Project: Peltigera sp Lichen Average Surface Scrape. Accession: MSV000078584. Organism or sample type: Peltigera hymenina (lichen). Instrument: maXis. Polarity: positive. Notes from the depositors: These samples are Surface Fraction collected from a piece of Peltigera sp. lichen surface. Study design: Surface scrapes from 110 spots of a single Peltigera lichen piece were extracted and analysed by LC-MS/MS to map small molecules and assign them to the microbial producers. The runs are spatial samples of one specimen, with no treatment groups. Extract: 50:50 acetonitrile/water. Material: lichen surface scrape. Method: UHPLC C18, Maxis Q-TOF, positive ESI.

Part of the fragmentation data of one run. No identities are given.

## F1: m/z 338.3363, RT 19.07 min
mz | RA
--- | ---
338.3412 | 100
321.3151 | 31
303.3063 | 14
304.3096 | 7
240.2293 | 6
177.1613 | 6
111.1169 | 5
212.2014 | 5
254.2457 | 5
135.1155 | 5
114.0882 | 5
170.1527 | 5
322.3199 | 5
268.2642 | 4
128.1017 | 4
190.1289 | 4
176.8981 | 3
195.2121 | 3
234.0139 | 3
260.2450 | 3
294.3087 | 3
149.1293 | 3
226.2177 | 3
267.9167 | 3
97.0638 | 3
151.1414 | 3
123.0404 | 3
287.3439 | 3

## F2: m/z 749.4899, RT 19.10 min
mz | RA
--- | ---
747.5798 | 100
226.9513 | 74
585.4617 | 64
413.2682 | 57
167.1104 | 56
157.1044 | 51
216.9329 | 51
265.9623 | 51
745.7133 | 51
153.1555 | 48
481.8707 | 48
612.4993 | 48
743.3238 | 48
173.0780 | 47
221.1629 | 45
421.2472 | 45
679.5507 | 45
129.9885 | 44
401.9314 | 44
404.9096 | 44
481.2156 | 43
599.4036 | 43
612.4304 | 43
430.8892 | 42
716.9671 | 42
301.2115 | 41
529.8768 | 41
540.7997 | 41

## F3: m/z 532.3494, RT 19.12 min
mz | RA
--- | ---
532.3563 | 100
529.3896 | 12
530.3743 | 9
250.1756 | 8
529.4213 | 8
261.1350 | 7
73.9735 | 7
529.3524 | 7
465.2440 | 7
160.0846 | 6
259.1703 | 6
249.1912 | 6
173.0778 | 6
471.3945 | 6
265.1610 | 5
527.4696 | 5
158.9599 | 5
177.1654 | 5
483.7162 | 5
226.9693 | 5
149.0503 | 5
177.1124 | 5
194.1096 | 5
226.9434 | 5
445.7898 | 5
140.9953 | 5
347.2526 | 5
429.1969 | 5

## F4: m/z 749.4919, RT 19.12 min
mz | RA
--- | ---
749.5018 | 100
746.5392 | 11
221.1806 | 9
527.3508 | 9
566.8875 | 8
627.6049 | 8
242.9813 | 7
265.9617 | 7
449.3014 | 7
197.9719 | 7
329.2338 | 7
649.9232 | 7
717.2549 | 7
428.1544 | 7
431.6703 | 7
384.3243 | 6
408.9889 | 6
488.4069 | 6
581.4666 | 6
591.5017 | 6
362.9173 | 6
599.1696 | 6
707.4594 | 6
713.9752 | 6
745.5806 | 6
301.0526 | 6
306.1957 | 6
475.5825 | 6

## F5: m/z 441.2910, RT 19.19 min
mz | RA
--- | ---
441.2969 | 100
423.3735 | 16
438.3824 | 16
371.1634 | 15
438.2408 | 14
331.2162 | 12
158.9586 | 12
385.2149 | 11
405.3764 | 11
147.1153 | 10
439.2333 | 10
133.0678 | 10
362.9633 | 10
383.3421 | 10
259.9787 | 9
179.1394 | 9
439.1505 | 9
439.2881 | 9
358.0770 | 8
366.1668 | 8
427.2658 | 8
421.3598 | 8
93.0665 | 8
241.0371 | 8
282.1852 | 8
295.2007 | 8
327.9174 | 8
403.2617 | 8

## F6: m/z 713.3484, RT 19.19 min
mz | RA
--- | ---
226.9521 | 100
158.9612 | 29
90.9778 | 11
215.1428 | 9
695.5206 | 9
235.7730 | 8
320.7131 | 8
711.6254 | 8
207.1838 | 8
214.1135 | 7
262.2525 | 7
651.4370 | 7
293.1627 | 7
176.9220 | 7
216.2360 | 7
711.1214 | 7
609.2780 | 7
645.4892 | 7
373.1812 | 7
436.3314 | 7
443.1134 | 7
647.4199 | 7
711.1765 | 7
711.6656 | 7
169.0717 | 7
203.1045 | 6
265.9690 | 6
532.4745 | 6

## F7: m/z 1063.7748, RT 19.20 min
mz | RA
--- | ---
577.3843 | 100
578.3870 | 27
226.9528 | 19
409.3839 | 10
579.4022 | 9
1063.7859 | 9
341.1934 | 8
242.2964 | 8
449.3737 | 7
818.0721 | 7
437.1695 | 7
573.0511 | 7
285.1049 | 7
294.9340 | 7
1058.6875 | 7
226.9216 | 7
432.9248 | 7
998.6801 | 7
447.9066 | 7
575.3022 | 7
577.2228 | 7
734.5977 | 7
456.8343 | 6
555.9992 | 6
336.9312 | 6
371.1653 | 6
429.7625 | 6
433.9192 | 6

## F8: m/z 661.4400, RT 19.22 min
mz | RA
--- | ---
661.4470 | 100
217.1066 | 13
616.4607 | 9
107.9660 | 8
136.0632 | 8
659.4612 | 8
277.1853 | 8
602.3402 | 8
338.1299 | 8
505.4163 | 8
420.3161 | 7
405.1217 | 7
171.0595 | 7
654.2327 | 7
657.5699 | 7
654.4364 | 7
510.3334 | 6
657.9137 | 6
502.4674 | 6
657.5000 | 6
358.0273 | 6
360.1583 | 6
598.5118 | 6
151.1375 | 6
261.1306 | 6
587.4374 | 6
624.3727 | 6
643.5706 | 6

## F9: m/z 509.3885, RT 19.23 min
mz | RA
--- | ---
509.3935 | 100
507.3799 | 57
449.3842 | 27
441.2970 | 23
470.3366 | 18
155.0952 | 17
438.6789 | 16
468.3902 | 16
392.4633 | 16
450.3757 | 15
506.3489 | 15
506.4273 | 15
380.8713 | 15
321.1977 | 15
158.9660 | 14
448.3571 | 14
402.7859 | 14
447.2704 | 14
507.3143 | 13
501.3531 | 12
439.1251 | 12
464.2959 | 12
152.9512 | 11
217.0913 | 11
256.2579 | 11
419.2073 | 11
467.4114 | 11
270.2379 | 11

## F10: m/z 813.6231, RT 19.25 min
mz | RA
--- | ---
327.2274 | 100
329.2366 | 28
813.6301 | 22
328.2294 | 19
226.9493 | 19
362.9266 | 15
566.8850 | 13
532.8636 | 12
178.8996 | 12
498.8865 | 11
263.0974 | 10
590.4133 | 10
330.2432 | 10
601.3886 | 9
326.8655 | 9
641.1779 | 9
811.5426 | 9
285.0240 | 9
305.1624 | 9
385.2380 | 9
325.9198 | 9
455.3165 | 9
744.4639 | 9
221.0801 | 8
283.1454 | 8
330.1844 | 8
567.5087 | 8
698.6571 | 8

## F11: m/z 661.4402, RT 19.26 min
mz | RA
--- | ---
661.4496 | 100
594.3816 | 9
659.5836 | 9
173.0764 | 9
659.4946 | 8
217.1055 | 7
397.2963 | 7
237.1040 | 7
510.3460 | 7
613.5283 | 7
524.4480 | 6
658.4296 | 6
226.9478 | 6
137.1321 | 6
657.5464 | 6
658.9507 | 6
326.9158 | 6
175.9568 | 6
523.1589 | 6
595.2932 | 6
600.3054 | 5
652.2391 | 5
457.3870 | 5
175.0156 | 5
240.9411 | 5
443.3140 | 5
533.3553 | 5
657.9905 | 5

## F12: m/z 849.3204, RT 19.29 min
mz | RA
--- | ---
362.9250 | 100
226.9479 | 62
158.9635 | 34
258.2386 | 12
287.2760 | 11
437.4662 | 11
217.1053 | 11
360.1998 | 11
430.9219 | 11
557.5150 | 10
199.0261 | 10
300.1552 | 10
715.3687 | 10
222.0516 | 10
748.9664 | 10
215.1453 | 10
305.1585 | 10
363.9378 | 10
534.4217 | 10
818.5203 | 10
220.1634 | 9
294.9407 | 9
320.8693 | 9
359.1580 | 9
702.8766 | 9
228.9455 | 9
415.1884 | 9
464.3769 | 9

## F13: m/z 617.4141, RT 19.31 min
mz | RA
--- | ---
173.0786 | 100
615.4434 | 78
263.0845 | 75
217.1016 | 66
615.2647 | 58
451.3500 | 52
585.3655 | 51
204.9209 | 50
614.4993 | 50
404.3773 | 49
469.2999 | 49
123.1154 | 47
291.1994 | 47
129.9879 | 46
515.1368 | 45
155.1473 | 42
162.1106 | 42
277.1922 | 40
481.2507 | 40
571.4413 | 40
265.9558 | 39
592.3300 | 39
260.2224 | 38
460.4911 | 38
138.1198 | 37
481.7092 | 37
557.8210 | 37
174.0874 | 36

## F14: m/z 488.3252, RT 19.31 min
mz | RA
--- | ---
488.3315 | 100
485.3431 | 43
486.3436 | 13
416.2459 | 10
351.1545 | 10
475.4611 | 10
149.0382 | 8
216.9242 | 8
299.1943 | 8
322.2651 | 7
447.2746 | 7
454.7815 | 7
484.7762 | 7
272.1356 | 7
392.3569 | 7
226.9382 | 7
106.9510 | 7
467.3070 | 7
245.2701 | 6
364.2495 | 6
453.7931 | 6
250.1474 | 6

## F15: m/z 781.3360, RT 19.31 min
mz | RA
--- | ---
226.9525 | 100
294.9337 | 57
158.9633 | 33
779.5129 | 18
184.0687 | 14
778.5364 | 14
295.9326 | 14
779.5669 | 13
295.1286 | 12
76.9472 | 11
565.4197 | 11
566.8688 | 11
430.9131 | 10
509.4053 | 10
531.3669 | 10
295.2209 | 10
712.9069 | 10
389.1504 | 10
510.4136 | 10
777.7476 | 9
318.2901 | 9
90.9777 | 9
294.8791 | 9
337.1391 | 9
362.9273 | 9
455.3165 | 9
567.3997 | 9
217.1089 | 9

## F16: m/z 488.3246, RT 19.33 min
mz | RA
--- | ---
488.3313 | 100
485.3461 | 37
486.3459 | 10
446.5382 | 8
386.2308 | 7
477.3464 | 6
420.3631 | 5
161.1390 | 5
452.8141 | 5
179.1366 | 5
226.9514 | 5
477.8466 | 5
153.0497 | 4
375.3100 | 4
299.2871 | 4
351.1883 | 4
359.8376 | 4
468.3444 | 4
156.1405 | 4
391.3482 | 4
485.8104 | 4
124.1089 | 4
349.1669 | 4
436.8257 | 4
449.3394 | 4
194.9312 | 4
485.4381 | 4
385.2379 | 4

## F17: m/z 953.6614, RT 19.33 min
mz | RA
--- | ---
953.6745 | 100
226.9500 | 25
465.3412 | 21
469.9144 | 21
465.3507 | 19
951.7812 | 17
158.9633 | 14
466.3311 | 12
446.7107 | 11
533.4104 | 10
554.8634 | 10
333.9599 | 9
950.6462 | 9
243.0434 | 9
352.8120 | 9
282.9779 | 9
394.9394 | 9
430.9063 | 9
487.3387 | 9
634.8757 | 9
688.4727 | 9
227.9569 | 8
439.0707 | 8
467.2999 | 8
415.2597 | 8
554.9760 | 8
133.0539 | 8
467.3927 | 8

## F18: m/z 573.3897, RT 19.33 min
mz | RA
--- | ---
573.3964 | 100
507.3687 | 16
527.3982 | 15
571.3413 | 14
571.4941 | 14
503.3069 | 12
571.3746 | 12
570.8663 | 12
546.0240 | 11
301.2254 | 11
508.3696 | 11
106.8563 | 10
173.0797 | 10
131.0845 | 10
259.2408 | 10
570.0480 | 10
95.0831 | 10
182.0815 | 10
263.1200 | 10
441.2934 | 10
225.1649 | 10
510.3235 | 10
511.4135 | 10
261.1318 | 9
510.3820 | 9
90.9766 | 9
151.0837 | 9
193.0988 | 9

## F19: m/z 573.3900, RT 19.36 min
mz | RA
--- | ---
573.3939 | 100
441.2957 | 10
507.3795 | 9
571.4322 | 9
261.1269 | 9
570.4131 | 8
231.0411 | 8
530.2930 | 7
483.9650 | 7
90.9787 | 7
569.8903 | 7
236.1362 | 7
372.1620 | 7
570.8458 | 7
371.1759 | 7
339.4154 | 6
369.9613 | 6
439.1545 | 6
442.3040 | 6
489.2071 | 6
146.1172 | 6
257.2766 | 6
513.4296 | 6
163.1129 | 6
174.0739 | 6
437.8573 | 6
489.4360 | 6
230.8445 | 6

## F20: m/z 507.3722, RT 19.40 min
mz | RA
--- | ---
441.2928 | 100
465.3391 | 56
466.3309 | 46
460.2180 | 41
439.1407 | 39
504.3167 | 38
442.2988 | 36
505.3176 | 36
447.3590 | 34
169.1933 | 33
504.3511 | 33
369.2313 | 28
443.3067 | 28
428.1877 | 28
448.3573 | 28
176.1497 | 27
173.0831 | 26
397.2609 | 26
305.1644 | 26
471.2869 | 25
505.4123 | 25
137.1279 | 24
353.3172 | 24
412.0338 | 24
372.1590 | 24
407.3808 | 24
109.1045 | 23
150.1386 | 23

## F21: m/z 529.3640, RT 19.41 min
mz | RA
--- | ---
529.3694 | 100
487.3492 | 16
526.8087 | 15
251.0660 | 14
395.2285 | 13
314.2234 | 11
296.1623 | 10
527.4564 | 10
491.4382 | 9
526.3054 | 9
496.3214 | 9
527.2644 | 9
171.0958 | 9
259.9177 | 9
194.1125 | 8
226.9605 | 8
414.0320 | 8
172.1026 | 8
372.3318 | 8
173.0203 | 8
327.2472 | 8
527.4244 | 8
377.2754 | 8
485.8990 | 8
512.4362 | 8
153.0867 | 7
393.2210 | 7
217.1970 | 7

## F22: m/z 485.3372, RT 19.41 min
mz | RA
--- | ---
442.2934 | 100
441.2936 | 66
483.2949 | 48
413.0485 | 44
168.9810 | 37
405.2344 | 35
135.1143 | 33
111.1199 | 32
450.4458 | 32
385.2451 | 31
329.1835 | 31
388.2599 | 29
276.1595 | 29
482.2636 | 29
265.9527 | 27
483.3719 | 27
185.0479 | 26
337.2599 | 26
351.1917 | 26
333.1786 | 25
353.0217 | 25
410.6815 | 25
268.9537 | 24
284.0840 | 24
427.3356 | 24
466.1764 | 24
481.3644 | 24
443.3063 | 21

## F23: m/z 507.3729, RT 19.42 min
mz | RA
--- | ---
507.3773 | 100
441.2957 | 30
437.2277 | 22
465.3385 | 17
489.4452 | 14
408.3730 | 13
161.1388 | 13
302.1308 | 12
469.3293 | 11
505.3964 | 11
228.0770 | 10
439.1496 | 10
504.8248 | 9
466.3398 | 9
278.2101 | 8
245.2075 | 8
472.0253 | 8
109.1022 | 8
163.1496 | 8
385.2180 | 8
463.3524 | 8
203.1438 | 8
283.2422 | 8
175.1497 | 7
178.1628 | 7
189.1642 | 7
304.9534 | 7
368.9631 | 7

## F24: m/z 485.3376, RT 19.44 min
mz | RA
--- | ---
441.2963 | 100
483.3514 | 85
349.1737 | 70
442.3041 | 64
450.7324 | 49
482.2986 | 44
448.0785 | 43
452.2718 | 41
324.8317 | 39
350.1848 | 39
470.7894 | 39
386.2265 | 36
355.2534 | 35
366.0176 | 35
156.1354 | 34
385.2276 | 34
232.0982 | 33
336.2659 | 33
199.0879 | 32
483.2650 | 32
216.9151 | 31
256.9608 | 31
339.1700 | 31
482.4207 | 23
482.2551 | 22

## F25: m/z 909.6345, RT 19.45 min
mz | RA
--- | ---
909.6443 | 100
226.9493 | 34
634.8924 | 14
430.9113 | 13
907.8131 | 11
362.9246 | 9
261.1256 | 8
566.8854 | 8
56.9469 | 8
294.9395 | 8
507.4587 | 8
438.1868 | 7
844.8308 | 7
265.9783 | 7
431.9266 | 7
647.8291 | 7
704.8509 | 7
605.8797 | 7
461.4278 | 6
475.3809 | 6
498.9269 | 6
668.8580 | 6
311.2839 | 6
400.9024 | 6
458.3109 | 6
301.2010 | 6
358.4079 | 6
424.1646 | 6

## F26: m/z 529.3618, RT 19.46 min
mz | RA
--- | ---
529.3672 | 100
226.9552 | 12
217.1087 | 10
487.3526 | 10
526.8068 | 9
526.3333 | 7
232.1377 | 7
527.4191 | 7
397.9152 | 7
465.0592 | 6
276.7316 | 5
329.2481 | 5
136.0783 | 5
159.1165 | 5
483.3571 | 5
509.3903 | 5
422.3343 | 5
163.1334 | 5
181.8237 | 5
285.0170 | 5
443.3054 | 5
445.2729 | 5
483.1908 | 5

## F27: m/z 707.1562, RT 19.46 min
mz | RA
--- | ---
707.1667 | 100
226.9516 | 17
158.9635 | 16
705.4685 | 14
705.1335 | 10
704.5160 | 9
704.6065 | 8
233.9425 | 8
431.9390 | 7
703.6474 | 7
140.9669 | 7
265.9605 | 7
384.3358 | 7
636.4639 | 7
511.3489 | 7
357.2370 | 7
482.3250 | 6
703.8903 | 6
363.9416 | 6
563.1970 | 6
616.4558 | 6
189.1338 | 6
672.9719 | 6
704.6667 | 6
294.9335 | 6
460.3583 | 6
687.6713 | 6
693.1122 | 6

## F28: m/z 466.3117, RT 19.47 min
mz | RA
--- | ---
466.3159 | 100
464.3267 | 14
191.1845 | 12
364.2156 | 9
463.3139 | 9
203.1712 | 9
221.2314 | 8
329.1803 | 8
265.9692 | 8
205.1974 | 7
362.9163 | 7
129.9887 | 7
254.8697 | 7
409.3871 | 6
463.3326 | 6
411.2348 | 6
462.2704 | 6
325.2883 | 6
425.1388 | 6
226.9501 | 6
410.3817 | 6
424.3051 | 6
239.0822 | 6
433.0991 | 6
452.4212 | 6
464.3810 | 6
149.1867 | 6
164.0553 | 5

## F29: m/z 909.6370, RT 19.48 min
mz | RA
--- | ---
909.6494 | 100
226.9493 | 24
158.9618 | 12
906.8102 | 7
729.2300 | 6
362.9250 | 6
758.5255 | 6
294.9343 | 6
848.7598 | 6
623.4398 | 6
125.9251 | 6
838.8408 | 6
571.4661 | 5
256.9679 | 5
218.9696 | 5
329.2309 | 5
566.8817 | 5
708.1545 | 5
146.0672 | 5
415.2889 | 5
702.8552 | 5
441.3040 | 5
777.5547 | 5
400.2860 | 5
420.8868 | 5
265.9590 | 5
423.2767 | 5
228.9501 | 5

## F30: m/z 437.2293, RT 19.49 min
mz | RA
--- | ---
357.3519 | 100
301.2125 | 82
421.3646 | 81
358.3447 | 80
150.0266 | 78
383.3113 | 73
137.9260 | 70
339.3360 | 68
315.1614 | 66
320.8666 | 63
422.3663 | 63
356.7189 | 59
413.4455 | 57
205.0837 | 56
300.9359 | 56
279.2177 | 53
434.2596 | 53
248.7364 | 52
250.9890 | 52
315.3149 | 52
369.1935 | 51
184.9019 | 48
234.9518 | 48
356.9671 | 48
358.8196 | 48
421.4074 | 48
435.3387 | 48
203.1813 | 46

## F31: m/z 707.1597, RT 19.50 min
mz | RA
--- | ---
707.1674 | 100
226.9525 | 10
705.4630 | 6
431.9336 | 5
705.3907 | 5
705.5087 | 5
442.2882 | 4
158.9608 | 4
129.9818 | 4
243.9380 | 4
423.3007 | 4
705.1279 | 4
635.4699 | 4
672.4322 | 4
522.3629 | 3
705.6496 | 3
568.9655 | 3
637.4766 | 3
401.9477 | 3
564.2799 | 3
644.1270 | 3
705.5718 | 3
544.3328 | 3
673.3962 | 3
404.9620 | 3
428.1135 | 3
188.9863 | 3
568.4386 | 3

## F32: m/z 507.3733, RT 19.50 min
mz | RA
--- | ---
507.3775 | 100
441.2974 | 25
304.9643 | 16
226.9445 | 15
265.9624 | 13
442.2882 | 12
136.1179 | 12
216.1803 | 12
161.1315 | 12
437.2237 | 11
505.3509 | 11
505.4092 | 11
302.2108 | 10
211.0519 | 10
490.4504 | 9
371.1706 | 9
441.1588 | 9
463.3573 | 9
504.3123 | 9
407.3600 | 8
489.4516 | 8
242.9815 | 8
337.7060 | 8
158.9631 | 8
328.1443 | 8
436.9384 | 8
462.2826 | 8
149.0747 | 8

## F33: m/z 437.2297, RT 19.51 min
mz | RA
--- | ---
371.1626 | 100
357.3547 | 66
402.2510 | 60
242.0578 | 50
435.2878 | 50
166.0880 | 47
113.0838 | 46
428.1217 | 44
414.9031 | 43
208.1359 | 41
184.8863 | 40
385.3114 | 40
301.2118 | 39
301.9769 | 39
417.3310 | 38
435.3755 | 38
188.9863 | 38
283.2728 | 38
296.1417 | 38
429.9439 | 38
375.3758 | 37
377.2870 | 37
301.2892 | 36
262.8684 | 35
326.2470 | 35
422.3553 | 35
435.2094 | 35
158.9661 | 34

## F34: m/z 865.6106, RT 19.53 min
mz | RA
--- | ---
865.6226 | 100
226.9533 | 15
385.2141 | 15
449.3728 | 14
441.2967 | 13
862.4922 | 12
430.9098 | 11
379.2374 | 10
317.1722 | 9
197.0124 | 8
640.6101 | 8
290.1370 | 8
496.2762 | 8
366.9130 | 7
131.0844 | 7
442.4340 | 7
184.9799 | 7
613.4597 | 7
716.6469 | 7
731.8262 | 7
129.9861 | 7
248.1396 | 7
357.1278 | 7
439.1442 | 7
203.1382 | 7
312.8977 | 7
796.6039 | 6
863.3563 | 6

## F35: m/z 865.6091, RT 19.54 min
mz | RA
--- | ---
865.6215 | 100
226.9511 | 9
533.2453 | 7
158.9641 | 7
862.4763 | 6
362.9286 | 6
863.7408 | 5
442.2917 | 5
863.6998 | 5
447.3548 | 5
265.9631 | 4
308.9745 | 4
196.0083 | 4
304.9638 | 4
728.1008 | 4
861.4726 | 4
210.9883 | 4
252.8580 | 4
601.7549 | 4
862.8722 | 4
253.9899 | 4
309.0305 | 4
666.9454 | 4
787.6761 | 4
207.1407 | 4
243.9373 | 3
393.2288 | 3
455.2784 | 3

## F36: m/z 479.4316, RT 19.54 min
mz | RA
--- | ---
479.4379 | 100
441.2961 | 53
461.4254 | 40
442.3063 | 25
462.4261 | 24
321.3240 | 22
421.3649 | 20
422.3667 | 15
435.3298 | 12
393.2091 | 11
463.4211 | 10
127.0935 | 9
177.1073 | 9
476.4948 | 9
450.3064 | 9
202.9456 | 9
287.1213 | 9
423.4002 | 9
141.9898 | 9
165.0738 | 9
142.0277 | 8
423.3457 | 8
125.1066 | 8
459.3229 | 8
358.2614 | 8
209.1421 | 7
444.8074 | 7
184.8908 | 7

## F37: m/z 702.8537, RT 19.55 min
mz | RA
--- | ---
226.9492 | 100
363.2495 | 38
430.9153 | 37
158.9652 | 35
362.9237 | 23
498.9023 | 20
431.9196 | 18
699.6550 | 17
364.2523 | 13
363.9131 | 13
700.5526 | 12
208.0728 | 11
136.0573 | 11
443.4065 | 10
535.3661 | 10
645.3782 | 10
700.4420 | 10
481.3775 | 10
345.2381 | 10
353.3022 | 10
391.8999 | 10
204.1866 | 9
636.4547 | 9
687.6534 | 9
223.0644 | 9
239.1589 | 9
265.9624 | 9
294.9304 | 9

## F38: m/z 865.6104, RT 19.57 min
mz | RA
--- | ---
865.6211 | 100
226.9526 | 15
441.2972 | 10
430.9227 | 9
158.9608 | 7
362.9163 | 7
443.2963 | 6
862.4589 | 6
861.4675 | 6
414.7135 | 5
335.2132 | 5
609.2740 | 5
455.2766 | 5
731.4034 | 5
450.3433 | 4
499.4488 | 4
610.5323 | 4
255.2258 | 4
862.5052 | 4
499.3732 | 4
821.4811 | 4
379.9289 | 4
473.1779 | 4
498.9027 | 4
499.8848 | 4
539.2980 | 4
631.1118 | 4
149.9536 | 4

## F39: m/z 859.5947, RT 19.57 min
mz | RA
--- | ---
441.2976 | 100
442.3037 | 43
430.9182 | 17
158.9635 | 13
226.9473 | 13
856.9326 | 11
443.3063 | 11
371.1672 | 10
227.9455 | 10
856.2072 | 10
203.7890 | 10
566.9036 | 9
677.8726 | 9
777.0226 | 9
857.2014 | 9
834.1710 | 9
173.1542 | 8
265.9582 | 8
268.9575 | 8
388.8570 | 8
407.2932 | 8
437.1598 | 8
439.2513 | 8
498.9019 | 8
241.9623 | 8
315.1529 | 8
519.0621 | 8
772.9723 | 8

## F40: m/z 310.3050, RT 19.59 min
mz | RA
--- | ---
293.2839 | 100
268.2623 | 84
125.1335 | 80
276.2709 | 53
149.1308 | 52
295.1326 | 49
308.1640 | 44
107.9708 | 43
156.1329 | 42
275.2687 | 42
135.1173 | 41
226.9608 | 40
95.0800 | 40
122.1040 | 40
179.1769 | 40
111.0867 | 38
293.2311 | 38
142.1252 | 37
292.9824 | 37
294.2909 | 37
58.9011 | 36
243.9445 | 35
254.2456 | 35
191.1790 | 34
83.0849 | 34
205.1949 | 34
240.2390 | 34
167.1422 | 33

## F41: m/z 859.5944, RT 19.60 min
mz | RA
--- | ---
441.2979 | 100
442.3068 | 52
226.9523 | 32
315.1564 | 18
443.3039 | 12
446.8841 | 9
244.9372 | 9
158.9644 | 8
722.0778 | 8
435.6876 | 8
604.4588 | 8
93.9364 | 8
243.9371 | 8
430.9232 | 8
857.5765 | 8
793.5338 | 7
855.5401 | 7
362.9302 | 7
369.2012 | 7
376.9783 | 7
268.9606 | 7
770.8594 | 7
265.9725 | 7
442.3893 | 7
363.9160 | 7
397.2297 | 7
819.6619 | 7
441.3935 | 6

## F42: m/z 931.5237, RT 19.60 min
mz | RA
--- | ---
931.5373 | 100
226.9522 | 36
865.6188 | 29
681.3574 | 15
566.8848 | 13
769.5046 | 13
158.9588 | 12
861.5002 | 12
420.7826 | 11
453.1656 | 10
89.8726 | 10
412.8104 | 10
929.6583 | 10
415.1592 | 10
469.9146 | 10
654.3253 | 10
796.7523 | 10
393.2610 | 9
498.9031 | 9
388.8489 | 9
446.8841 | 9
538.9188 | 9
769.4697 | 9
441.3246 | 9
861.5585 | 9
94.8821 | 8
138.9822 | 8
265.9585 | 8

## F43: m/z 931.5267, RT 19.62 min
mz | RA
--- | ---
931.5383 | 100
653.3057 | 12
681.3501 | 10
865.6150 | 9
226.9483 | 8
929.6072 | 8
655.3210 | 7
452.9072 | 7
654.3320 | 7
441.2891 | 7
401.9290 | 6
929.8487 | 6
865.5374 | 6
862.4645 | 6
162.9606 | 6
430.9165 | 6
304.9745 | 5
503.3067 | 5
407.2318 | 5
499.9056 | 5
242.9223 | 5
442.2841 | 5
388.8599 | 5
782.6227 | 5
197.9747 | 5
702.8665 | 5
228.9617 | 5
525.0086 | 5

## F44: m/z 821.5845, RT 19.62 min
mz | RA
--- | ---
821.5951 | 100
226.9461 | 17
135.0032 | 13
441.3018 | 11
776.4156 | 10
372.2354 | 10
818.5295 | 9
265.9597 | 9
98.9592 | 9
456.2851 | 9
347.9019 | 8
686.7085 | 8
236.9844 | 8
320.8623 | 8
97.0853 | 8
139.0687 | 8
466.2619 | 8
515.8687 | 8
788.8489 | 8
150.1214 | 7
231.1715 | 7
669.4864 | 7
269.1526 | 7
539.3704 | 7
226.2412 | 7
572.9641 | 7
301.8889 | 7
319.2707 | 7

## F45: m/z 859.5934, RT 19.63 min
mz | RA
--- | ---
441.2962 | 100
442.2988 | 66
430.8975 | 16
226.9501 | 15
439.1499 | 9
583.2302 | 8
158.9622 | 7
466.3178 | 7
239.9750 | 6
301.2093 | 6
392.2976 | 6
287.2526 | 6
332.2888 | 6
859.5807 | 6
317.1582 | 6
786.1735 | 6
221.0770 | 6
371.1442 | 6
372.1855 | 5
710.3633 | 5
728.5029 | 5
411.0442 | 5
654.4724 | 5
374.8743 | 5
217.1059 | 5
227.9629 | 5
243.9334 | 5
367.1992 | 5

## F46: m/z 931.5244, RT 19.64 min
mz | RA
--- | ---
226.9513 | 100
653.3062 | 76
681.3454 | 53
865.6151 | 50
928.7271 | 49
362.9315 | 48
866.6095 | 48
929.1976 | 41
861.4555 | 39
206.9460 | 37
313.1940 | 35
273.1709 | 35
158.9651 | 34
437.1929 | 33
347.0859 | 32
207.2124 | 31
770.4771 | 30
916.8768 | 30
265.9671 | 29
331.1834 | 29
740.8140 | 29
583.2627 | 29
333.9637 | 27
337.1393 | 27
430.9095 | 27
442.3101 | 27
242.9287 | 26
309.1809 | 26

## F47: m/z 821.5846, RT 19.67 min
mz | RA
--- | ---
821.5926 | 100
566.9069 | 7
158.9654 | 7
265.9579 | 6
226.9477 | 6
64.0735 | 5
114.0553 | 5
161.1062 | 5
684.8640 | 5
211.0953 | 5
442.2965 | 5
528.4441 | 5
671.5794 | 5
227.9559 | 5
513.4174 | 5
268.0927 | 5
485.9867 | 5
621.3783 | 5
688.4104 | 4
261.0548 | 4
500.3556 | 4
509.4250 | 4
386.1958 | 4
735.5039 | 4
441.2966 | 4
459.3986 | 4
466.2623 | 4
492.2724 | 4

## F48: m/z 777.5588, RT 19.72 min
mz | RA
--- | ---
777.5659 | 100
226.9508 | 44
158.9605 | 16
430.3019 | 10
184.0686 | 10
217.1084 | 9
244.9300 | 9
503.9089 | 9
216.9302 | 9
775.5170 | 8
420.3564 | 8
715.4744 | 8
363.2846 | 8
591.3893 | 8
352.8974 | 8
353.1030 | 8
513.3846 | 8
643.2216 | 8
144.0101 | 8
173.0748 | 8
422.3460 | 8
634.8848 | 8
363.2504 | 7
380.0785 | 7
373.1526 | 7
437.2036 | 7
441.2041 | 7
773.5111 | 7

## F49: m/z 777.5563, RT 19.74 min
mz | RA
--- | ---
226.9509 | 100
294.9400 | 41
362.9205 | 38
158.9666 | 38
639.4741 | 27
707.5430 | 27
212.9699 | 27
643.4943 | 26
657.1371 | 26
218.9246 | 25
304.1855 | 25
312.1410 | 25
430.9103 | 25
217.1173 | 24
448.3183 | 24
638.4855 | 24
129.9905 | 23
184.0783 | 23
319.2062 | 23
430.4052 | 23
92.0170 | 23
147.1149 | 22
189.0132 | 22
193.0376 | 22
463.4120 | 22
127.1111 | 21
282.9305 | 21
566.2281 | 21

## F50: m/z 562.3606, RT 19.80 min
mz | RA
--- | ---
562.3666 | 100
226.9526 | 28
559.5216 | 25
362.9254 | 25
430.9142 | 22
559.3846 | 19
560.5205 | 17
560.3871 | 10
294.9358 | 8
237.1009 | 7
441.6685 | 7
158.9640 | 6
414.8744 | 6
216.9211 | 6
554.3711 | 6
559.8714 | 6
560.0417 | 6
276.1658 | 6
129.9884 | 6
425.8963 | 6
525.3279 | 6
347.0968 | 6
519.3553 | 6
460.3201 | 5
488.8644 | 5
440.2559 | 5
482.4169 | 5
560.1077 | 5

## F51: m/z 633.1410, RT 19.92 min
mz | RA
--- | ---
362.9256 | 100
430.9150 | 83
226.9510 | 73
158.9648 | 32
498.9040 | 29
631.4403 | 24
631.4934 | 19
563.4654 | 9
294.9397 | 9
363.9338 | 8
362.9701 | 8
566.8890 | 8
287.1984 | 7
538.3906 | 7
255.1995 | 6
381.2711 | 6
72.0788 | 6
111.1113 | 6
347.1522 | 6
567.0150 | 6
429.9061 | 6
457.4632 | 6
495.0931 | 6
587.2106 | 6
364.1845 | 6
149.0089 | 5
237.1467 | 5
309.1420 | 5
